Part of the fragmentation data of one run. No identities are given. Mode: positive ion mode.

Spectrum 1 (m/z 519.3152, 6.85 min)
m/z 104.106 i 57
m/z 121.103 i 29
m/z 148.005 i 22
m/z 184.072 i 100
m/z 252.267 i 33
m/z 264.269 i 63
m/z 265.277 i 21
m/z 393.238 i 18
m/z 466.304 i 19
m/z 484.313 i 28
m/z 501.300 i 55
m/z 502.306 i 23
m/z 505.350 i 20
m/z 517.495 i 18

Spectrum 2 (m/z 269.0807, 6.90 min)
m/z 109.107 i 9
m/z 112.987 i 8
m/z 133.008 i 8
m/z 133.064 i 8
m/z 151.094 i 6
m/z 159.094 i 9
m/z 167.036 i 7
m/z 176.116 i 7
m/z 184.075 i 6
m/z 205.034 i 5
m/z 227.065 i 8
m/z 267.201 i 6
m/z 269.083 i 100

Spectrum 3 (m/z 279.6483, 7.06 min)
m/z 104.109 i 35
m/z 109.100 i 32
m/z 136.932 i 40
m/z 149.028 i 38
m/z 154.940 i 28
m/z 158.035 i 26
m/z 184.076 i 100
m/z 199.083 i 29
m/z 199.134 i 28
m/z 231.933 i 27
m/z 240.099 i 96
m/z 244.776 i 28
m/z 261.223 i 28
m/z 263.238 i 35

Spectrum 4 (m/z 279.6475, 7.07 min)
m/z 95.085 i 39
m/z 105.111 i 28
m/z 111.116 i 25
m/z 125.000 i 70
m/z 129.089 i 27
m/z 137.008 i 52
m/z 149.011 i 28
m/z 184.075 i 100
m/z 217.981 i 26
m/z 228.977 i 27
m/z 240.099 i 94
m/z 252.250 i 26
m/z 264.277 i 34
m/z 275.119 i 28

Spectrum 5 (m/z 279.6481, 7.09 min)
m/z 83.085 i 22
m/z 86.100 i 22
m/z 139.035 i 29
m/z 149.013 i 36
m/z 154.946 i 44
m/z 163.115 i 23
m/z 165.058 i 36
m/z 190.961 i 24
m/z 204.012 i 21
m/z 216.992 i 30
m/z 235.254 i 22
m/z 240.100 i 100
m/z 269.047 i 22
m/z 270.197 i 29

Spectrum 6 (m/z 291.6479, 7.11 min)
m/z 118.921 i 32
m/z 151.100 i 25
m/z 154.946 i 51
m/z 172.958 i 33
m/z 177.086 i 26
m/z 178.986 i 25
m/z 184.074 i 100
m/z 205.120 i 38
m/z 207.066 i 57
m/z 223.062 i 49
m/z 250.129 i 36
m/z 262.149 i 33
m/z 270.866 i 35
m/z 275.220 i 44

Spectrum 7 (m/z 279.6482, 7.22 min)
m/z 83.090 i 43
m/z 86.080 i 37
m/z 86.097 i 53
m/z 104.105 i 43
m/z 124.999 i 70
m/z 131.008 i 76
m/z 133.064 i 46
m/z 167.026 i 41
m/z 180.994 i 51
m/z 184.075 i 100
m/z 192.960 i 36
m/z 195.971 i 41
m/z 203.997 i 41
m/z 216.980 i 44

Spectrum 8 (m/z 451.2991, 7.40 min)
m/z 136.930 i 4
m/z 149.132 i 3
m/z 162.021 i 6
m/z 179.050 i 12
m/z 180.051 i 6
m/z 184.082 i 3
m/z 228.985 i 3
m/z 282.277 i 8
m/z 313.274 i 100
m/z 314.277 i 15
m/z 393.235 i 4
m/z 436.282 i 28
m/z 437.285 i 6
m/z 449.211 i 3

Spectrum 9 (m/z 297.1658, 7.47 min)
m/z 166.016 i 25
m/z 170.914 i 69
m/z 177.034 i 30
m/z 184.074 i 76
m/z 214.942 i 42
m/z 256.003 i 62
m/z 258.185 i 28
m/z 276.165 i 30
m/z 277.155 i 100
m/z 281.746 i 20
m/z 284.866 i 39
m/z 286.156 i 23
m/z 287.142 i 23
m/z 295.167 i 35

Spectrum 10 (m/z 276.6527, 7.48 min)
m/z 135.043 i 69
m/z 136.932 i 51
m/z 136.999 i 59
m/z 154.942 i 72
m/z 162.950 i 90
m/z 170.916 i 64
m/z 177.156 i 87
m/z 187.968 i 100
m/z 222.129 i 97
m/z 235.117 i 67
m/z 240.098 i 74
m/z 244.102 i 74
m/z 257.190 i 64
m/z 268.137 i 64

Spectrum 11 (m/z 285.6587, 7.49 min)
m/z 81.066 i 15
m/z 118.921 i 15
m/z 158.040 i 22
m/z 172.956 i 16
m/z 180.958 i 23
m/z 184.074 i 100
m/z 187.085 i 16
m/z 214.990 i 18
m/z 236.982 i 24
m/z 268.110 i 16
m/z 268.152 i 22
m/z 276.708 i 16
m/z 276.867 i 17
m/z 277.155 i 60

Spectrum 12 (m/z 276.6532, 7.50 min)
m/z 96.092 i 39
m/z 99.985 i 38
m/z 104.107 i 30
m/z 136.932 i 45
m/z 170.916 i 38
m/z 179.062 i 32
m/z 180.962 i 56
m/z 184.072 i 100
m/z 212.979 i 31
m/z 228.973 i 29
m/z 233.057 i 26
m/z 239.231 i 38
m/z 240.095 i 25
m/z 246.981 i 26

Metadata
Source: Mus musculus
MS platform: maXis
Preparation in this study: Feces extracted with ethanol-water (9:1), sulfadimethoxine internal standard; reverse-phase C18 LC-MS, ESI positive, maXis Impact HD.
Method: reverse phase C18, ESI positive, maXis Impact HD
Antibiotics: ampicillin, vancomycin, neomycin, metronidazole
Extract: ethanol-water (9:1)
Strain: C57Bl/6
Time: 6 months
Material: feces
Treatment: high-fat diet
Health: NASH, obesity, ABX
Title: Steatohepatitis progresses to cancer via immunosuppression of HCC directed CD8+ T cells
